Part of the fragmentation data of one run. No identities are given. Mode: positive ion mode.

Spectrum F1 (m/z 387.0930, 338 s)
Peak m/z = 189.0498, 212.0322, 263.1512, 273.0320, 313.0798, 331.0827, 356.0878, 359.0842, 371.0521, 387.0890
rel. int. = 16.4, 25.6, 15.9, 18.5, 18.5, 65.1, 37.4, 47.7, 16.9, 100.0

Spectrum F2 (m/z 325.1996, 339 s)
Peak m/z = 323.1467, 325.1985
rel. int. = 100.0, 25.9

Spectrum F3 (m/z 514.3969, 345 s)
Peak m/z = 117.0892, 147.1201, 157.0430, 175.1316, 233.1752, 235.1818, 349.2657, 403.1026, 496.1342, 514.3957
rel. int. = 40.0, 11.8, 16.3, 47.8, 29.8, 16.7, 15.5, 12.2, 12.2, 100.0

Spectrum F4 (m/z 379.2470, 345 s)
Peak m/z = 235.1133, 259.1761, 264.8883, 269.1092, 305.1244, 318.1419, 325.1469, 362.0905, 377.1124, 379.2479
rel. int. = 5.7, 8.0, 6.5, 6.2, 9.1, 8.0, 7.0, 7.0, 6.7, 100.0

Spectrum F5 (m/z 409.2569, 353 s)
Peak m/z = 101.0917, 147.1155, 159.1420, 175.1339, 219.1621, 287.1479, 367.1780, 388.1027, 407.2336, 409.2575
rel. int. = 22.6, 10.3, 19.0, 10.7, 11.9, 12.7, 11.9, 13.9, 13.9, 100.0

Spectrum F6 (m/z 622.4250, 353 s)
Peak m/z = 121.0971, 133.0934, 159.1119, 177.1449, 323.1429, 333.1898, 603.4097, 605.3500, 620.4265, 622.4234
rel. int. = 2.5, 3.8, 3.0, 3.1, 5.0, 3.2, 3.9, 2.6, 5.8, 100.0

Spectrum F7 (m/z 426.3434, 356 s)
Peak m/z = 117.0866, 159.1362, 175.1317, 233.1710, 301.0728, 329.0670, 330.0708, 409.3214, 410.3164, 426.3467
rel. int. = 44.7, 10.4, 70.1, 21.6, 11.4, 17.2, 10.8, 100.0, 18.0, 38.3

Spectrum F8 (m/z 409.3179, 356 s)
Peak m/z = 101.0945, 102.0948, 117.0884, 175.1335, 176.1393, 240.1611, 273.1012, 315.1158, 389.1630, 407.2126
rel. int. = 23.6, 11.8, 100.0, 32.7, 13.7, 9.5, 10.3, 13.7, 15.6, 10.6

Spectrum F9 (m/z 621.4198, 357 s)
Peak m/z = 117.0870, 214.0729, 221.1420, 255.0197, 323.1512, 392.1341, 415.0994, 573.1612, 619.3927, 621.4229
rel. int. = 9.7, 14.6, 20.5, 13.4, 34.3, 11.9, 11.2, 11.9, 25.8, 100.0

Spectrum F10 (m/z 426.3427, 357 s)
Peak m/z = 101.0926, 117.0874, 175.1331, 233.1793, 329.0656, 330.0749, 331.0750, 409.3170, 410.3206, 426.3463
rel. int. = 14.5, 65.3, 59.3, 16.1, 63.1, 54.2, 16.1, 100.0, 21.4, 19.7

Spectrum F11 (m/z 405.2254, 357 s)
Peak m/z = 175.1345, 182.0519, 213.0541, 289.0319, 332.0520, 347.0735, 357.0660, 375.0699, 403.1440, 405.2245
rel. int. = 3.5, 3.9, 3.5, 4.6, 6.9, 13.5, 13.9, 10.3, 8.2, 100.0

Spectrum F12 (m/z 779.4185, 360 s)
Peak m/z = 150.1072, 271.1554, 349.2429, 462.3261, 469.2054, 507.1757, 551.2926, 693.9994, 777.3986, 779.4150
rel. int. = 6.2, 5.4, 6.7, 7.8, 12.7, 5.9, 7.8, 6.8, 9.4, 100.0

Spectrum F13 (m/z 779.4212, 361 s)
Peak m/z = 149.0130, 153.1214, 235.1297, 261.1417, 389.1209, 411.1129, 561.3795, 693.9884, 777.4146, 779.4198
rel. int. = 19.6, 12.7, 12.7, 13.5, 14.7, 12.7, 12.2, 19.2, 22.4, 100.0

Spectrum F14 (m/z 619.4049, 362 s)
Peak m/z = 117.0913, 434.1954, 472.2401, 479.9613, 561.3845, 587.2496, 616.4521, 617.3851, 617.4477, 619.4020
rel. int. = 3.0, 3.9, 3.1, 3.4, 3.1, 3.4, 4.5, 3.6, 3.8, 100.0

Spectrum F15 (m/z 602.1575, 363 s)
Peak m/z = 117.0835, 233.1797, 341.0567, 345.1177, 359.0736, 387.0466, 389.1245, 390.1190, 481.0918, 565.2707
rel. int. = 10.7, 12.8, 19.7, 10.4, 12.8, 11.3, 100.0, 18.5, 17.6, 10.4

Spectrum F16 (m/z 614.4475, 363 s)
Peak m/z = 101.0570, 115.0735, 117.0867, 175.1316, 233.1755, 249.1718, 292.2130, 479.0770, 612.4363, 614.4480
rel. int. = 13.5, 50.9, 59.8, 63.0, 58.0, 11.7, 14.2, 12.5, 13.5, 100.0

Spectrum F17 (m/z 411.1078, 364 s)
Peak m/z = 101.0894, 117.0917, 229.1454, 260.1169, 273.0392, 335.0255, 349.0804, 383.0528, 409.2376, 411.1100
rel. int. = 8.1, 5.5, 4.5, 6.8, 5.5, 10.8, 8.8, 5.8, 5.0, 100.0

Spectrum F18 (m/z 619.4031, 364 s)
Peak m/z = 117.0787, 121.0612, 175.1362, 233.1698, 283.0836, 405.0653, 440.3443, 603.4037, 616.4438, 619.4051
rel. int. = 1.7, 1.5, 3.2, 2.5, 1.6, 1.7, 1.7, 1.7, 2.9, 100.0

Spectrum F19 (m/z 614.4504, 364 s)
Peak m/z = 115.0737, 117.0891, 175.1309, 233.1771, 234.1800, 291.2190, 310.0783, 574.4598, 597.4162, 614.4478
rel. int. = 20.5, 47.1, 36.9, 34.1, 15.7, 13.0, 11.8, 10.0, 11.5, 100.0

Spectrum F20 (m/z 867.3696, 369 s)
Peak m/z = 437.1929, 437.2239, 453.1700, 454.1761, 455.1684
rel. int. = 4.2, 4.6, 100.0, 42.0, 13.7

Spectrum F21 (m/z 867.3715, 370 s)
Peak m/z = 125.0956, 200.9885, 437.1956, 453.1751, 454.1693, 455.1679, 456.1814, 498.5720, 507.8331, 543.3730
rel. int. = 13.1, 10.4, 19.5, 100.0, 51.4, 15.9, 10.4, 13.1, 11.2, 10.0

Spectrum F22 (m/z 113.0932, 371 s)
Peak m/z = 87.9994, 89.9455, 90.9440, 95.0807, 100.0268, 108.9512, 113.0922
rel. int. = 4.0, 2.9, 5.7, 33.4, 6.9, 4.9, 100.0

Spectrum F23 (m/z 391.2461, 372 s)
Peak m/z = 186.0546, 197.0136, 288.0793, 331.0809, 332.0915, 341.0565, 342.0700, 359.0749, 374.0884, 389.1292
rel. int. = 10.9, 11.7, 11.3, 14.8, 12.1, 13.2, 12.8, 40.1, 9.7, 100.0

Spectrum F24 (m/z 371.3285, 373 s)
Peak m/z = 94.0716, 171.0951, 221.0214, 228.9093, 268.2650, 269.2674, 315.0568, 319.1036, 335.2133, 371.3276
rel. int. = 7.1, 6.6, 12.0, 7.7, 100.0, 30.8, 8.5, 9.4, 7.7, 19.4

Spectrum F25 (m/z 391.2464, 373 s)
Peak m/z = 316.9984, 331.0773, 341.0712, 343.0540, 356.0854, 359.0731, 375.0984, 389.1241, 389.2386, 391.2479
rel. int. = 11.2, 14.8, 21.7, 12.8, 10.5, 25.7, 11.5, 100.0, 11.2, 40.8

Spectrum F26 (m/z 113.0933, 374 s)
Peak m/z = 89.9482, 90.9414, 93.0137, 95.0567, 95.0812, 108.9529, 111.0373, 111.1133, 113.0933
rel. int. = 5.8, 2.9, 3.9, 2.9, 35.9, 4.2, 9.7, 5.0, 100.0

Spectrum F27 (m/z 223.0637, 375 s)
Peak m/z = 93.0170, 136.9237, 137.0546, 150.0248, 167.1126, 182.9514, 195.0418, 205.1194, 209.0071, 223.0647
rel. int. = 55.6, 52.8, 58.3, 72.2, 100.0, 63.9, 55.6, 58.3, 50.0, 83.3

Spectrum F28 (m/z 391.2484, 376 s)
Peak m/z = 234.9763, 246.9140, 275.0984, 282.9304, 299.0963, 331.0829, 341.0721, 382.2007, 389.1275, 391.2487
rel. int. = 3.5, 4.0, 4.3, 3.3, 3.1, 10.8, 4.3, 3.8, 30.9, 100.0

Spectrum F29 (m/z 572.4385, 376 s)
Peak m/z = 117.0845, 172.1260, 175.1355, 291.2193, 301.0187, 381.2436, 388.8351, 529.0135, 570.3205, 572.4393
rel. int. = 11.5, 10.7, 22.1, 12.2, 11.1, 10.7, 11.5, 13.7, 11.5, 100.0

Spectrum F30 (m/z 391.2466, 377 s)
Peak m/z = 198.0297, 249.1487, 330.1079, 331.0806, 356.0946, 357.9377, 359.0806, 372.2187, 389.1270, 391.2473
rel. int. = 1.9, 2.2, 1.9, 2.0, 2.1, 1.8, 7.4, 1.8, 23.7, 100.0

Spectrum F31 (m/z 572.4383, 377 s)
Peak m/z = 117.0871, 161.0225, 175.1317, 217.1922, 233.1738, 292.1896, 426.9256, 492.3244, 569.3114, 572.4338
rel. int. = 38.0, 10.4, 18.3, 11.1, 17.2, 10.4, 10.0, 11.1, 14.3, 100.0

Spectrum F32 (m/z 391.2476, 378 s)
Peak m/z = 227.0148, 237.1457, 243.0694, 268.0655, 317.0636, 331.0783, 359.0719, 374.0746, 389.1258, 391.2504
rel. int. = 5.9, 5.9, 8.1, 7.0, 5.7, 5.9, 13.1, 12.0, 61.9, 100.0

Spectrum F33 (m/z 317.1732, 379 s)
Peak m/z = 149.0570, 150.0427, 151.0058, 173.0507, 173.0885, 199.0960, 204.9985, 224.9682, 269.1403, 317.1749
rel. int. = 9.7, 8.6, 10.8, 8.6, 8.6, 8.2, 10.1, 16.0, 22.0, 100.0

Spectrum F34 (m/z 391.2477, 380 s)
Peak m/z = 139.0751, 265.0525, 300.0398, 313.0718, 342.0651, 347.0890, 356.0878, 357.0939, 359.0755, 389.1230
rel. int. = 12.4, 13.3, 12.8, 14.2, 12.8, 17.9, 12.4, 14.2, 17.9, 100.0

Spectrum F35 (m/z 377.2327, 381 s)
Peak m/z = 178.0126, 188.0495, 267.0255, 326.0886, 333.1889, 338.9968, 340.0648, 342.0758, 375.1090, 377.2308
rel. int. = 9.1, 9.7, 8.2, 11.2, 7.6, 11.8, 7.3, 7.3, 14.6, 100.0

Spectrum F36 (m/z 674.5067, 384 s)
Peak m/z = 117.0870, 175.1335, 233.1773, 243.2084, 261.2237, 291.2219, 353.2848, 354.2719, 657.4823, 674.5111
rel. int. = 31.8, 97.7, 73.9, 22.7, 27.8, 38.1, 28.4, 26.1, 44.9, 100.0

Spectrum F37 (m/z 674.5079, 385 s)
Peak m/z = 135.1159, 175.1315, 244.2196, 261.2264, 349.2427, 353.2756, 407.2970, 657.4871, 671.4016, 674.5115
rel. int. = 21.0, 37.0, 15.5, 34.3, 42.5, 22.8, 26.5, 16.9, 21.0, 100.0

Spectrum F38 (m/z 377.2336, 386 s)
Peak m/z = 119.0827, 233.1084, 243.1395, 243.1737, 271.0685, 286.0800, 317.0556, 325.1678, 375.0998, 377.2333
rel. int. = 7.3, 8.5, 7.3, 7.0, 7.3, 7.6, 9.6, 6.7, 7.6, 100.0

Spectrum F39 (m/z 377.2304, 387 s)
Peak m/z = 198.0774, 233.0386, 234.9479, 265.9973, 352.0086, 369.0328, 375.0548, 375.1048, 375.2219, 377.2328
rel. int. = 10.4, 9.2, 7.5, 9.8, 7.8, 8.7, 9.2, 10.7, 12.7, 100.0

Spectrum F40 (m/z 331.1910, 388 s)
Peak m/z = 111.1149, 130.9982, 143.0733, 149.0645, 187.1199, 241.1944, 256.0280, 268.2672, 269.1939, 331.1906
rel. int. = 6.3, 14.5, 7.1, 11.5, 6.3, 8.2, 5.7, 5.7, 7.1, 100.0

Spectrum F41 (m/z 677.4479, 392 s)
Peak m/z = 153.0537, 229.1539, 263.2427, 318.9914, 479.2870, 513.1689, 546.1658, 675.3881, 675.5079, 677.4461
rel. int. = 2.9, 2.7, 2.7, 2.8, 2.9, 3.1, 3.2, 3.2, 4.0, 100.0

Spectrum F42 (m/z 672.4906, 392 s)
Peak m/z = 99.0756, 115.0741, 117.0850, 175.1231, 494.0762, 548.6321, 637.4683, 669.4036, 670.4258, 672.4910
rel. int. = 37.8, 45.5, 39.9, 37.1, 22.4, 22.4, 24.5, 52.4, 52.4, 100.0

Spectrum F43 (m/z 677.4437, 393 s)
Peak m/z = 175.1292, 188.9169, 232.1584, 511.7154, 603.6758, 657.4859, 658.4813, 674.5039, 675.4255, 677.4455
rel. int. = 1.8, 1.6, 1.6, 1.8, 1.7, 2.9, 2.1, 6.5, 3.2, 100.0

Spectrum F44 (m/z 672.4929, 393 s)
Peak m/z = 118.0885, 175.1306, 184.1122, 233.1736, 454.9523, 470.9629, 656.7642, 669.4146, 670.4197, 672.4882
rel. int. = 13.0, 11.4, 9.5, 13.9, 11.7, 9.5, 9.8, 20.3, 33.5, 100.0

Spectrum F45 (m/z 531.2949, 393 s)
Peak m/z = 89.0548, 145.1199, 147.0798, 261.2152, 278.2131, 301.2554, 403.2310, 431.2262, 515.3500, 531.2935
rel. int. = 7.7, 13.7, 5.8, 5.5, 7.9, 5.5, 7.4, 5.3, 5.7, 100.0

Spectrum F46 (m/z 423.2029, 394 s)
Peak m/z = 95.0467, 152.9488, 153.0933, 201.1257, 233.0148, 235.0590, 265.1883, 367.0989, 391.1605, 403.1866
rel. int. = 77.1, 100.0, 85.7, 65.7, 97.1, 65.7, 60.0, 65.7, 71.4, 88.5

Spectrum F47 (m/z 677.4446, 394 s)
Peak m/z = 129.1030, 317.1305, 337.1692, 461.0428, 510.0179, 567.3343, 620.4360, 674.4987, 675.4868, 677.4454
rel. int. = 1.7, 1.7, 1.5, 1.6, 1.5, 1.7, 1.7, 3.5, 1.6, 100.0

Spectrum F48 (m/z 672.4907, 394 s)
Peak m/z = 117.0922, 135.1016, 160.0289, 175.1342, 275.9336, 407.2903, 481.3631, 669.4143, 670.4189, 672.4883
rel. int. = 23.7, 19.2, 13.5, 17.6, 13.5, 15.5, 14.3, 34.7, 15.9, 100.0

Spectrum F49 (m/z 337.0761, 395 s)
Peak m/z = 101.0606, 225.0652, 227.0347, 228.0423, 246.9870, 261.0877, 263.0874, 296.9687, 319.2897, 337.0769
rel. int. = 7.4, 8.4, 6.7, 5.1, 4.7, 5.6, 3.7, 4.0, 6.0, 100.0

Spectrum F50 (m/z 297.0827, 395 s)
Peak m/z = 192.9780, 207.0343, 209.0159, 225.0432, 267.0007, 267.9969, 281.0489, 283.0305, 284.0268, 297.0833
rel. int. = 10.8, 16.3, 18.8, 28.7, 41.9, 11.9, 25.4, 100.0, 21.2, 22.7

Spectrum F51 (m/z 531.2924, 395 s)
Peak m/z = 98.0915, 121.0757, 177.0560, 247.1341, 438.0117, 464.5247, 515.3589, 529.2664, 529.3558, 531.2933
rel. int. = 11.0, 9.8, 9.2, 11.0, 11.4, 9.5, 33.7, 9.8, 14.4, 100.0

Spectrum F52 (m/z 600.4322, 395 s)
Peak m/z = 101.0567, 159.1019, 217.1428, 253.1856, 397.9969, 438.0252, 456.0055, 553.0825, 583.4101, 600.4305
rel. int. = 100.0, 13.3, 24.5, 17.2, 19.3, 13.3, 13.7, 13.7, 36.9, 37.3

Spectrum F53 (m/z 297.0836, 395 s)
Peak m/z = 225.0437, 227.0242, 228.9982, 265.0197, 267.0002, 268.0017, 281.0518, 283.0299, 284.0341, 297.0797
rel. int. = 72.0, 17.2, 15.2, 20.4, 79.2, 19.3, 34.0, 100.0, 19.0, 23.2

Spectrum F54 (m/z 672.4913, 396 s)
Peak m/z = 97.0612, 115.0707, 117.0900, 175.1327, 191.1252, 256.8718, 291.2198, 669.4209, 670.4323, 672.4867
rel. int. = 13.1, 25.1, 17.7, 28.0, 14.3, 10.9, 18.3, 33.2, 21.4, 100.0

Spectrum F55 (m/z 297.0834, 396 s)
Peak m/z = 225.0431, 229.0027, 248.9924, 265.0218, 266.9998, 281.0506, 282.0522, 283.0311, 284.0339, 285.0273
rel. int. = 62.3, 13.6, 11.7, 15.5, 67.7, 49.2, 11.2, 100.0, 24.0, 20.7

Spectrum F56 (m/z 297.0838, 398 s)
Peak m/z = 225.0429, 227.0412, 229.0098, 266.9478, 267.0015, 267.9924, 279.2374, 281.0556, 282.0516, 283.0294
rel. int. = 46.6, 13.2, 10.0, 9.4, 40.2, 14.6, 10.5, 11.1, 22.6, 100.0

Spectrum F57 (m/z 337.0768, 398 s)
Peak m/z = 224.0327, 237.9192, 251.0828, 263.0033, 285.0994, 297.0880, 300.0647, 302.0734, 321.2145, 337.0769
rel. int. = 6.9, 8.1, 6.1, 8.9, 7.6, 8.6, 10.4, 6.1, 5.6, 100.0

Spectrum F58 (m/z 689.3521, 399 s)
Peak m/z = 79.0597, 129.0709, 375.2273, 428.2502, 465.2102, 465.2355, 612.2382, 640.9595, 687.4654, 689.3551
rel. int. = 6.0, 6.4, 5.8, 7.0, 8.6, 6.2, 8.6, 6.0, 8.2, 100.0

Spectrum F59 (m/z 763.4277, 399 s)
Peak m/z = 162.0441, 239.2985, 469.2103, 470.2131, 535.2755, 543.3770, 547.3743, 761.2323, 761.4143, 763.4265
rel. int. = 6.1, 6.8, 16.6, 8.4, 7.3, 6.1, 6.6, 9.0, 9.5, 100.0

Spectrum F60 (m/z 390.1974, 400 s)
Peak m/z = 261.2307, 285.1019, 292.7203, 295.1762, 313.0663, 371.1445, 371.2247, 381.1909, 382.1954, 388.1666
rel. int. = 16.0, 57.8, 18.3, 15.5, 15.5, 16.9, 22.5, 100.0, 26.8, 25.3

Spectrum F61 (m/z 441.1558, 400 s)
Peak m/z = 315.0829, 316.0950, 328.0628, 329.0685, 343.0779, 344.0897, 345.1000, 417.0030, 434.1794, 441.1580
rel. int. = 27.4, 18.6, 17.7, 28.3, 98.2, 100.0, 32.7, 16.8, 20.8, 45.1

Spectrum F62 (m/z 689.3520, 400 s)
Peak m/z = 91.0107, 93.0657, 465.2084, 465.2490, 525.2264, 532.4658, 590.6698, 592.1995, 602.8987, 689.3587
rel. int. = 7.3, 6.7, 12.8, 5.5, 5.7, 6.3, 6.9, 8.5, 5.5, 100.0

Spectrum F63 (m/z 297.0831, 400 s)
Peak m/z = 151.0265, 196.1172, 209.0142, 225.0391, 243.2167, 267.0002, 281.0905, 283.0411, 283.0662, 295.1893
rel. int. = 46.8, 53.2, 74.5, 25.5, 57.5, 100.0, 38.3, 80.9, 70.2, 46.8

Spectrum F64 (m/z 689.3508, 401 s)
Peak m/z = 133.0820, 282.1724, 465.1997, 466.1956, 518.3620, 528.3456, 566.1337, 594.2104, 622.2170, 689.3521
rel. int. = 15.2, 7.0, 10.2, 7.0, 7.2, 6.1, 6.1, 7.9, 6.6, 100.0

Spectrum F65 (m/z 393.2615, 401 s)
Peak m/z = 158.9238, 190.9495, 225.9100, 233.1193, 344.9904, 371.0578, 375.0233, 391.2105, 391.2520, 393.2594
rel. int. = 9.0, 8.1, 10.0, 7.2, 8.1, 6.9, 9.0, 9.0, 15.6, 100.0

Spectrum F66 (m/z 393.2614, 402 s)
Peak m/z = 147.0443, 205.0777, 251.0396, 264.9369, 277.1734, 285.1003, 324.0712, 348.1588, 391.2265, 393.2634
rel. int. = 7.6, 8.4, 7.6, 7.6, 7.6, 8.1, 7.9, 10.4, 8.6, 100.0

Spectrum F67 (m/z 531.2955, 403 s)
Peak m/z = 87.0884, 89.0560, 133.0839, 149.0961, 161.0972, 403.2393, 429.2104, 513.3134, 515.3527, 531.2890
rel. int. = 8.8, 16.8, 8.8, 9.1, 8.8, 10.2, 9.4, 10.8, 15.3, 100.0

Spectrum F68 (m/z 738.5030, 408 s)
Peak m/z = 79.0468, 81.0290, 211.1209, 287.1741, 313.0234, 401.1328, 477.1074, 502.3266, 634.6940, 738.5089
rel. int. = 4.1, 3.8, 4.9, 5.9, 4.1, 4.9, 5.9, 5.6, 4.9, 100.0

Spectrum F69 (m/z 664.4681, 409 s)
Peak m/z = 131.0690, 150.0686, 233.1942, 260.2141, 262.0601, 455.0164, 647.4368, 649.4435, 661.3481, 664.4617
rel. int. = 14.6, 16.4, 19.3, 16.0, 14.1, 14.6, 26.8, 15.5, 16.0, 100.0

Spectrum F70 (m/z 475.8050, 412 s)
Peak m/z = 89.0565, 133.0856, 166.0924, 177.1085, 221.1386, 232.1274, 323.7321, 337.2361, 348.2310, 348.7213
rel. int. = 100.0, 91.8, 34.3, 87.8, 58.7, 58.7, 35.5, 47.7, 39.0, 57.0

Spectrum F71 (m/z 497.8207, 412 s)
Peak m/z = 89.0556, 102.0626, 133.0846, 210.1125, 232.1311, 305.1500, 393.2185, 465.2494, 481.2707, 486.8288
rel. int. = 100.0, 29.7, 61.6, 58.2, 33.7, 38.4, 30.8, 33.7, 52.9, 32.6

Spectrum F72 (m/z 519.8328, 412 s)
Peak m/z = 89.0564, 133.0813, 175.0971, 179.1151, 191.1084, 221.1401, 259.1163, 263.1025, 367.7596, 511.3180
rel. int. = 100.0, 72.0, 38.8, 39.5, 42.0, 41.4, 38.8, 38.8, 66.3, 63.0

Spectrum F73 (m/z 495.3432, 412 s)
Peak m/z = 89.0570, 91.0569, 133.0870, 144.0720, 175.1025, 177.1100, 232.1284, 259.2086, 345.7444, 493.3156
rel. int. = 16.7, 17.1, 24.0, 15.7, 17.8, 16.7, 21.6, 16.0, 18.1, 100.0

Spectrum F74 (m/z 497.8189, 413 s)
Peak m/z = 89.0536, 131.0651, 133.0863, 276.1581, 277.0953, 348.2246, 353.2202, 437.2421, 481.2620, 489.8074
rel. int. = 100.0, 40.1, 91.3, 36.5, 43.8, 43.1, 38.7, 34.3, 42.3, 42.3

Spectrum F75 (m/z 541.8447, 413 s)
Peak m/z = 89.0565, 133.0840, 177.1119, 188.1022, 254.1416, 276.1617, 498.5063, 530.8536, 533.3285, 539.3156
rel. int. = 69.5, 100.0, 88.0, 45.0, 50.5, 50.5, 39.5, 52.0, 74.0, 47.0

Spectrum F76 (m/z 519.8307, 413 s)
Peak m/z = 89.0546, 124.0792, 133.0840, 144.0775, 173.0923, 221.1373, 254.1454, 276.1551, 393.2099, 481.2672
rel. int. = 100.0, 38.7, 70.9, 81.3, 36.8, 60.6, 36.8, 47.8, 44.5, 47.1

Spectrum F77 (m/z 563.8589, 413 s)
Peak m/z = 89.0564, 133.0839, 144.0741, 188.1037, 199.1246, 295.6973, 481.2636, 552.8596, 555.3495, 563.8548
rel. int. = 57.8, 100.0, 64.5, 35.2, 64.5, 27.7, 33.2, 28.9, 67.6, 33.6

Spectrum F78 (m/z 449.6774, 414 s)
Peak m/z = 84.0384, 130.0470, 230.0702, 282.1050, 385.1478, 412.1636, 412.6639, 433.6722, 441.1689, 449.6761
rel. int. = 15.4, 56.1, 6.1, 6.6, 6.3, 15.9, 9.3, 6.2, 11.8, 100.0

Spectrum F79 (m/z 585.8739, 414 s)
Peak m/z = 89.0565, 133.0824, 177.1093, 199.1265, 232.1342, 259.2098, 393.2149, 575.3800, 583.3910, 585.8693
rel. int. = 100.0, 48.1, 66.7, 73.1, 57.4, 50.0, 52.8, 48.1, 68.5, 70.4

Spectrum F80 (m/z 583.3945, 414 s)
Peak m/z = 89.0569, 133.0827, 166.0885, 191.1063, 210.1209, 221.1365, 394.2574, 577.8513, 581.3759, 583.3870
rel. int. = 29.2, 11.9, 14.9, 14.6, 18.8, 15.2, 12.5, 16.1, 100.0, 12.2

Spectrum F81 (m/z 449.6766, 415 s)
Peak m/z = 84.0416, 112.9885, 130.0484, 131.0520, 252.1038, 412.6587, 426.1523, 433.6660, 441.6685, 449.6799
rel. int. = 42.7, 17.0, 84.6, 17.0, 31.6, 16.6, 27.7, 19.0, 24.1, 100.0

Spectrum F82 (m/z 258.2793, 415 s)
Peak m/z = 112.0849, 149.0078, 151.1499, 167.0198, 175.1053, 177.0564, 206.1953, 211.9227, 245.9432, 258.2820
rel. int. = 8.2, 8.9, 11.1, 7.1, 6.8, 11.8, 10.4, 7.1, 7.1, 100.0

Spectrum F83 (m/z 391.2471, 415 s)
Peak m/z = 156.0341, 272.1535, 299.0496, 339.0788, 345.9642, 355.0754, 359.0823, 365.1396, 389.1249, 391.2460
rel. int. = 18.4, 19.4, 14.4, 14.9, 18.9, 15.9, 17.4, 14.9, 44.8, 100.0

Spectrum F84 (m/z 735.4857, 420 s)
Peak m/z = 87.0434, 117.0920, 129.0524, 135.0132, 153.0847, 407.1307, 602.2448, 731.5419, 733.4680, 735.4860
rel. int. = 4.5, 10.7, 4.1, 4.4, 4.5, 4.4, 5.0, 5.3, 4.4, 100.0

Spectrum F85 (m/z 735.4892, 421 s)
Peak m/z = 90.0595, 233.1700, 243.1176, 269.1814, 291.2304, 349.2382, 555.3584, 731.5308, 732.5476, 735.4900
rel. int. = 2.7, 3.4, 3.6, 3.0, 2.9, 4.3, 2.8, 2.8, 4.2, 100.0

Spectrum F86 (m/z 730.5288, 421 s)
Peak m/z = 87.0756, 117.0901, 127.0345, 233.1680, 427.2551, 469.6855, 685.3856, 728.4498, 728.8572, 730.5293
rel. int. = 8.5, 11.8, 9.8, 13.1, 10.5, 9.8, 20.3, 8.2, 8.8, 100.0

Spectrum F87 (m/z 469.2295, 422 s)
Peak m/z = 89.0549, 165.0905, 299.1142, 322.1179, 333.2501, 342.9057, 405.9816, 460.2286, 460.7258, 461.2221
rel. int. = 17.2, 16.7, 33.0, 36.4, 18.2, 19.6, 19.1, 100.0, 55.5, 41.6

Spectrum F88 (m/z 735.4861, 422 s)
Peak m/z = 97.0994, 281.1661, 340.0692, 466.3175, 500.2459, 634.4858, 731.5497, 732.5397, 733.4705, 735.4865
rel. int. = 2.5, 3.2, 2.3, 2.6, 2.3, 2.4, 2.3, 3.8, 6.4, 100.0

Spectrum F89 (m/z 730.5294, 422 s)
Peak m/z = 99.0798, 115.0745, 117.0882, 173.1015, 233.1786, 292.2407, 344.7841, 367.1856, 446.2141, 730.5314
rel. int. = 15.9, 16.9, 18.5, 16.9, 21.2, 25.4, 16.4, 16.9, 17.5, 100.0

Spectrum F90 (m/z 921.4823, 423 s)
Peak m/z = 247.9335, 250.9087, 321.9272, 433.9446, 453.9492, 565.9645, 677.9852, 678.9772, 789.9811, 921.4884
rel. int. = 92.0, 34.2, 71.1, 29.8, 43.1, 74.2, 27.1, 27.1, 100.0, 74.2

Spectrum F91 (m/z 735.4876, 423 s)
Peak m/z = 93.0648, 117.0964, 147.0714, 281.1802, 296.8893, 350.2626, 731.5295, 732.5455, 733.4827, 735.4880
rel. int. = 1.6, 1.6, 2.0, 2.6, 1.5, 1.7, 3.4, 3.8, 1.7, 100.0

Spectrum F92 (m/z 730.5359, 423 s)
Peak m/z = 101.0923, 115.0742, 117.0878, 175.1316, 213.0713, 263.0639, 408.2970, 700.5151, 721.7620, 730.5338
rel. int. = 10.4, 19.8, 20.9, 19.5, 7.6, 9.0, 7.6, 8.8, 7.9, 100.0

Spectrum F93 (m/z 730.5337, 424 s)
Peak m/z = 115.0718, 117.0890, 137.0529, 175.1306, 191.1281, 233.1724, 291.1741, 492.1680, 695.4832, 730.5382
rel. int. = 15.4, 32.5, 6.7, 16.4, 7.3, 16.8, 6.9, 7.3, 8.7, 100.0

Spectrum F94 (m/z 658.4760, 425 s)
Peak m/z = 101.0565, 129.0790, 159.0983, 217.1396, 388.9968, 419.0241, 566.6896, 603.6400, 626.9783, 640.4387
rel. int. = 100.0, 18.4, 25.0, 19.4, 14.3, 23.5, 18.9, 18.4, 15.8, 17.9

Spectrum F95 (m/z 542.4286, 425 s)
Peak m/z = 117.0878, 159.1351, 175.1321, 233.1743, 291.2208, 292.2278, 439.7362, 525.4062, 540.3810, 542.4326
rel. int. = 54.5, 23.5, 35.1, 19.4, 14.7, 21.0, 12.5, 54.9, 13.8, 100.0

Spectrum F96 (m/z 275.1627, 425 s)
Peak m/z = 149.1330, 186.9244, 203.1440, 220.9153, 224.9868, 229.9391, 262.0638, 275.1646
rel. int. = 7.1, 12.1, 7.5, 7.9, 8.4, 7.9, 10.5, 100.0

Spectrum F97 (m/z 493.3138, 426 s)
Peak m/z = 159.0674, 191.0231, 227.1245, 242.0918, 259.2265, 313.2857, 372.9554, 473.3009, 491.2081, 493.3139
rel. int. = 15.4, 14.4, 14.9, 20.2, 16.3, 14.4, 17.8, 16.8, 14.9, 100.0

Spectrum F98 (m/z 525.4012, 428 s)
Peak m/z = 101.0940, 117.0890, 175.1330, 177.1113, 229.1048, 275.1338, 275.1622, 276.1671, 341.8873, 389.2077
rel. int. = 11.7, 25.2, 9.0, 9.9, 8.7, 15.1, 100.0, 9.2, 9.2, 9.9

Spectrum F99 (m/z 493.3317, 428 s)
Peak m/z = 131.0582, 239.2461, 262.0982, 313.2778, 323.9049, 331.2885, 368.2675, 408.2465, 440.3315, 485.7395
rel. int. = 67.3, 71.1, 57.7, 90.4, 53.9, 100.0, 59.6, 53.9, 55.8, 78.9

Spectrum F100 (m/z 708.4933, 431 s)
Peak m/z = 133.0880, 211.1308, 302.1279, 337.1408, 423.2584, 473.2772, 478.1222, 590.9972, 660.1910, 705.5015
rel. int. = 65.9, 63.6, 79.5, 61.4, 72.7, 84.1, 72.7, 81.8, 100.0, 81.8

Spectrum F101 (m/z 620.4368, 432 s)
Peak m/z = 89.0638, 239.1366, 277.2201, 289.0529, 603.3808, 603.4307, 604.4150, 617.2925, 617.3740, 620.4436
rel. int. = 16.3, 17.2, 31.5, 15.3, 21.7, 48.8, 17.2, 16.3, 45.3, 100.0

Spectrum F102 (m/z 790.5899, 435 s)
Peak m/z = 117.0911, 165.0926, 175.1317, 176.0687, 233.1788, 436.2672, 469.4813, 773.5775, 774.5774, 790.5910
rel. int. = 12.2, 6.4, 8.8, 7.5, 11.6, 6.2, 6.0, 15.3, 6.9, 100.0

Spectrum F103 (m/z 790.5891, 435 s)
Peak m/z = 80.0510, 117.0898, 175.1336, 233.1776, 349.2616, 465.3493, 547.3977, 773.5616, 774.5644, 790.5880
rel. int. = 5.9, 21.1, 20.9, 8.9, 7.1, 11.4, 5.9, 17.3, 11.0, 100.0

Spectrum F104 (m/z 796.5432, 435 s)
Peak m/z = 133.0836, 233.1926, 331.2155, 386.1942, 561.3635, 668.7576, 779.1006, 792.4305, 792.5691, 796.5469
rel. int. = 5.0, 5.7, 3.5, 3.5, 5.1, 3.7, 3.7, 3.9, 3.7, 100.0

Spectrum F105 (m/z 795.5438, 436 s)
Peak m/z = 117.0882, 175.1334, 233.1794, 465.3517, 779.5240, 791.5867, 792.4415, 792.6013, 793.5859, 795.5443
rel. int. = 4.5, 2.8, 4.2, 2.3, 2.6, 7.8, 3.4, 3.3, 2.6, 100.0

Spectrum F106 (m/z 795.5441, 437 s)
Peak m/z = 175.1324, 233.1817, 779.5170, 780.5185, 791.4066, 791.6037, 792.4259, 792.5547, 792.6034, 795.5447
rel. int. = 2.9, 2.8, 3.5, 2.7, 4.4, 7.5, 4.3, 3.3, 4.8, 100.0

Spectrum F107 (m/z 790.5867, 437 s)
Peak m/z = 117.0883, 175.1323, 233.1738, 292.2244, 349.2572, 553.2101, 637.3190, 773.5671, 774.5795, 790.5868
rel. int. = 56.0, 39.1, 33.4, 11.7, 16.8, 10.9, 10.3, 10.3, 16.3, 100.0

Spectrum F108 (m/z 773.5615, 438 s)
Peak m/z = 83.0461, 117.0875, 175.1303, 233.1665, 243.1246, 404.0049, 407.2822, 515.2370, 634.6249, 670.9619
rel. int. = 13.7, 100.0, 35.2, 21.0, 13.3, 14.2, 15.5, 15.0, 13.7, 13.7

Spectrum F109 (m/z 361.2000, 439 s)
Peak m/z = 223.0202, 244.0486, 289.1014, 298.0910, 304.1356, 317.0906, 333.2513, 334.9904, 343.2384, 361.1982
rel. int. = 12.2, 10.4, 10.9, 8.1, 9.1, 11.3, 11.3, 21.3, 9.1, 100.0

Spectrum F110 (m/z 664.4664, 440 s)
Peak m/z = 87.0412, 165.0876, 233.1890, 259.2054, 647.4329, 648.4327, 649.4579, 661.4178, 662.4277, 664.4687
rel. int. = 12.1, 14.8, 17.7, 18.7, 31.5, 12.1, 14.1, 91.8, 33.8, 100.0

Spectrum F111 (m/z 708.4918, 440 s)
Peak m/z = 117.0697, 121.0660, 133.0996, 277.2162, 337.0680, 387.2237, 394.1617, 476.1311, 691.4608, 708.4948
rel. int. = 13.3, 17.9, 16.2, 21.3, 15.0, 15.0, 14.2, 14.2, 22.5, 100.0

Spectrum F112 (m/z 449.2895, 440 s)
Peak m/z = 163.1070, 316.8798, 335.1797, 338.0623, 360.8958, 379.1418, 405.1287, 418.2108, 429.7233, 449.2938
rel. int. = 12.0, 10.4, 9.3, 10.4, 14.3, 10.0, 10.0, 10.0, 10.8, 100.0

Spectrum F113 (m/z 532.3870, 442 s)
Peak m/z = 89.0534, 121.0682, 133.0845, 277.2198, 344.1123, 403.2374, 490.9988, 515.3569, 516.3686, 532.3927
rel. int. = 17.2, 19.2, 15.7, 16.1, 12.6, 40.6, 13.4, 56.3, 14.9, 100.0

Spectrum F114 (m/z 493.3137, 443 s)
Peak m/z = 133.0810, 146.0917, 180.9406, 233.1322, 333.9567, 342.1334, 381.1847, 387.3332, 421.2163, 493.3144
rel. int. = 6.1, 3.9, 3.7, 4.2, 3.6, 4.4, 6.2, 4.7, 4.7, 100.0

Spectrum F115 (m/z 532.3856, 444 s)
Peak m/z = 121.0624, 133.0834, 177.1106, 233.1929, 277.2196, 403.2310, 405.2298, 515.3549, 516.3583, 532.3890
rel. int. = 9.5, 14.9, 15.7, 10.3, 11.6, 8.7, 9.5, 57.5, 15.3, 100.0

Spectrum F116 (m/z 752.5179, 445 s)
Peak m/z = 87.0417, 129.0947, 166.0556, 167.1022, 233.1920, 296.1512, 545.2914, 630.2770, 735.5011, 752.5238
rel. int. = 13.2, 13.2, 13.6, 13.2, 27.2, 14.9, 16.7, 18.4, 19.7, 100.0

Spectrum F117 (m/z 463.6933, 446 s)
Peak m/z = 84.0399, 130.0470, 177.0338, 252.0929, 259.1104, 383.1655, 426.6863, 445.2107, 459.2224, 463.6955
rel. int. = 40.0, 44.1, 28.6, 28.2, 20.5, 23.2, 21.4, 24.5, 31.4, 100.0

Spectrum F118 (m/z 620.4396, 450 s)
Peak m/z = 89.0564, 121.0635, 133.0805, 177.1110, 233.1876, 277.2163, 278.2227, 603.4080, 604.4214, 620.4423
rel. int. = 9.2, 5.7, 11.1, 9.2, 8.6, 9.4, 6.4, 14.8, 5.2, 100.0

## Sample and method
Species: Citrus sinensis
MS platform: maXis 4G
Sample: extract: ethanol (100%); material: leaf
Title: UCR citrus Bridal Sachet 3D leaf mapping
